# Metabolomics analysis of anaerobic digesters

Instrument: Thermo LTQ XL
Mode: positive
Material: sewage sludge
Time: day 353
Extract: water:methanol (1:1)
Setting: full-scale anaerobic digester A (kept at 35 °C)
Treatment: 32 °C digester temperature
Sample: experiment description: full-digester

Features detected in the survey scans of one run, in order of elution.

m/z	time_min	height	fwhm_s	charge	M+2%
60.057	17.25	1.1e4	10	-	-
59.059	17.26	3.1e4	9	-	-
158.981	17.26	8.0e3	10	-	-
204.141	17.29	1.1e4	13	-	-
65.019	17.29	1.1e4	7	-	-
286.107	17.29	1.0e4	11	-	-
98.975	17.31	1.6e4	10	-	-
200.015	17.31	1.0e4	17	-	-
287.116	17.32	7.0e4	4	1	-
298.994	17.32	1.4e4	21	-	-
164.079	17.32	1.3e4	24	-	-
197.955	17.32	1.2e4	11	-	-
164.140	17.32	1.2e4	42	-	-
508.332	17.32	8.0e3	8	-	-
112.896	17.34	2.1e4	5	-	-
325.073	17.34	1.7e4	16	-	-
326.068	17.34	1.5e4	25	-	-
480.281	17.35	1.3e4	5	-	-
317.989	17.35	1.0e4	21	-	-
163.132	17.35	9.8e3	6	-	-
167.964	17.37	1.0e4	12	-	-
164.097	17.37	9.3e3	9	-	-
287.116	17.38	6.0e4	5	-	-
166.114	17.38	1.1e4	20	-	-
262.981	17.38	1.1e4	46	-	-
117.113	17.40	1.8e4	6	-	-
165.965	17.40	1.6e4	80	-	-
158.987	17.40	1.2e4	19	-	-
199.180	17.40	9.2e3	10	-	-
164.120	17.40	8.3e3	6	-	-
118.086	17.41	2.8e4	7	-	-
277.478	17.41	1.4e4	17	-	-
232.929	17.41	9.2e3	12	-	-
146.093	17.43	2.2e4	4	-	-
98.975	17.43	1.7e4	12	-	-
241.528	17.44	1.2e4	17	-	-
242.087	17.46	1.1e4	48	-	-
223.005	17.46	9.9e3	19	-	-
159.999	17.47	8.1e3	17	-	-
87.091	17.49	2.5e4	19	-	-
105.042	17.49	1.6e4	18	-	-
277.105	17.49	1.2e4	10	-	-
208.990	17.49	8.8e3	48	-	-
287.117	17.50	8.0e4	10	-	-
114.893	17.50	1.1e4	29	-	-
568.332	17.50	9.3e3	26	-	-
261.131	17.50	7.9e3	11	-	-
358.368	17.52	1.2e4	52	-	-
306.264	17.52	1.1e4	30	-	-
330.337	17.52	8.0e3	21	-	-
158.996	17.53	1.9e5	28	-	-
256.952	17.55	1.2e4	4	-	-
61.047	17.55	1.1e4	9	-	-
268.103	17.55	9.1e3	27	-	-
200.030	17.55	9.0e3	12	-	-
112.896	17.56	2.2e4	20	-	-
200.042	17.56	1.2e4	28	-	-
286.122	17.58	1.1e4	6	-	-
200.018	17.59	1.7e4	20	-	-
286.106	17.59	8.6e3	13	-	-
88.075	17.61	7.2e4	126	-	-
164.107	17.61	4.8e4	16	-	-
503.376	17.62	1.5e4	5	-	-
287.116	17.64	7.5e4	5	-	-
114.091	17.64	1.9e4	20	-	-
164.119	17.64	1.9e4	13	-	-
87.091	17.64	1.7e4	23	-	-
118.086	17.65	3.0e4	15	-	-
98.975	17.65	1.6e4	11	-	-
153.090	17.65	1.0e4	22	-	-
177.007	17.65	7.7e3	12	-	-
256.951	17.67	1.2e4	21	-	-
199.001	17.67	9.0e3	16	-	-
150.094	17.68	1.1e4	14	-	-
109.076	17.68	8.7e3	29	-	-
124.086	17.68	8.2e3	31	-	-
202.028	17.70	1.2e4	12	-	-
146.094	17.70	1.0e4	9	-	-
414.321	17.71	2.2e4	4	-	-
268.097	17.71	2.2e4	13	-	-
104.107	17.71	1.4e4	42	-	-
273.167	17.71	8.9e3	8	-	-
200.027	17.73	2.3e4	47	-	-
268.103	17.74	1.4e4	30	-	-
158.986	17.76	1.0e4	14	-	-
199.180	17.76	9.3e3	24	-	-
200.019	17.77	2.5e4	20	-	-
163.132	17.77	8.2e3	20	-	-
104.992	17.79	1.6e4	43	-	-
241.528	17.80	1.1e4	12	-	-
191.022	17.80	9.4e3	13	-	-
167.964	17.80	8.8e3	35	-	-
298.994	17.82	1.0e4	46	-	-
268.097	17.83	1.3e4	9	-	-
168.122	17.83	8.0e3	30	-	-
242.284	17.85	6.9e4	185	-	-
344.167	17.85	1.3e4	77	-	-
183.047	17.85	1.1e4	19	-	-
256.947	17.85	9.8e3	9	-	-
59.059	17.86	4.5e4	5	-	-
166.114	17.86	1.1e4	5	-	-
330.336	17.86	1.0e4	10	-	-
59.061	17.87	3.1e4	4	-	-
218.996	17.87	1.6e4	21	-	-
123.093	17.87	8.0e3	9	-	-
155.154	17.89	1.2e4	17	-	-
172.908	17.92	9.5e3	10	-	-
98.975	17.93	1.7e4	10	-	-
200.028	17.93	1.4e4	15	-	-
317.989	17.93	8.7e3	16	-	-
74.096	17.95	1.1e5	21	-	-
105.042	17.96	1.5e4	24	-	-
197.955	17.96	1.2e4	15	-	-
213.934	17.99	1.3e4	21	-	-
158.996	18.01	1.5e5	49	-	-
158.985	18.01	1.9e4	14	-	-
59.066	18.01	8.1e3	20	-	-
201.026	18.02	7.7e4	62	-	-
98.975	18.02	1.8e4	20	-	-
325.073	18.02	1.6e4	33	-	-
267.172	18.02	1.0e4	29	-	-
164.140	18.04	1.2e4	38	-	-
256.939	18.04	1.0e4	15	-	-
480.279	18.04	9.7e3	54	-	-
120.966	18.05	4.2e4	5	-	-
326.067	18.05	1.2e4	26	-	-
146.099	18.05	1.1e4	6	-	-
256.954	18.05	9.1e3	10	-	-
414.954	18.07	1.7e4	19	-	-
114.892	18.07	1.2e4	69	-	-
59.059	18.08	2.9e4	6	-	-
104.107	18.08	1.5e4	13	-	-
202.027	18.08	1.4e4	39	-	-
139.992	18.08	1.0e4	25	-	-
199.001	18.08	9.8e3	26	-	-
306.263	18.08	9.1e3	17	-	-
164.107	18.10	4.7e4	8	-	-
114.091	18.10	1.9e4	31	-	-
316.002	18.10	1.6e4	32	-	-
96.921	18.10	1.5e4	13	-	-
105.042	18.10	1.2e4	12	-	-
261.130	18.10	1.0e4	13	-	-
165.109	18.11	1.8e5	42	-	-
164.080	18.11	1.3e4	39	-	-
243.287	18.11	1.2e4	19	-	-
139.990	18.11	1.0e4	17	-	-
153.090	18.11	9.5e3	30	-	-
305.157	18.11	7.7e3	13	-	-
81.988	18.14	4.5e4	51	-	-
241.528	18.16	9.2e3	6	-	-
109.076	18.16	8.6e3	30	-	-
279.159	18.17	2.5e4	17	-	-
200.027	18.17	1.7e4	8	-	-
277.104	18.17	1.5e4	29	-	-
61.047	18.17	1.1e4	50	-	-
256.939	18.17	1.0e4	20	-	-
200.013	18.17	9.8e3	8	-	-
240.015	18.17	7.8e3	8	-	-
200.018	18.19	2.0e4	20	-	-
325.073	18.19	1.9e4	31	-	-
104.992	18.19	1.9e4	34	-	-
286.106	18.19	1.3e4	15	-	-
118.086	18.20	2.3e4	15	-	-
200.019	18.20	2.1e4	20	-	-
112.895	18.22	2.5e4	44	-	-
207.159	18.22	9.1e3	5	-	-
164.123	18.22	8.8e3	10	-	-
193.143	18.22	8.2e3	22	-	-
60.045	18.25	1.4e4	16	-	-
150.094	18.25	1.1e4	29	-	-
289.113	18.25	8.6e3	22	-	-
105.042	18.26	1.5e4	15	-	-
277.478	18.26	1.1e4	10	-	-
124.086	18.26	9.9e3	23	-	-
474.974	18.26	8.1e3	10	-	-
74.096	18.28	1.2e5	185	-	-
104.107	18.28	1.0e4	13	-	-
104.992	18.29	1.4e4	6	-	-
146.093	18.31	1.8e4	14	-	-
274.274	18.32	1.4e4	8	-	-
98.975	18.32	1.4e4	16	-	-
306.264	18.34	8.9e3	30	-	-
241.528	18.35	9.3e3	10	-	-
65.019	18.35	8.2e3	10	-	-
546.399	18.37	2.0e4	34	-	-
568.332	18.37	9.9e3	19	-	-
255.989	18.37	9.8e3	34	-	-
81.987	18.43	3.9e4	20	-	-
302.305	18.43	8.1e3	18	-	-
286.120	18.44	3.1e4	13	-	-
358.368	18.44	1.0e4	13	-	-
114.091	18.46	1.5e4	19	-	-
105.042	18.46	1.2e4	29	-	-
288.117	18.46	1.0e4	34	-	-
243.288	18.46	8.2e3	7	-	-
87.091	18.46	8.0e3	21	-	-
140.002	18.47	3.6e5	15	-	-
146.093	18.47	2.1e4	10	-	-
158.985	18.47	1.6e4	29	-	-
590.425	18.50	1.7e4	6	-	-
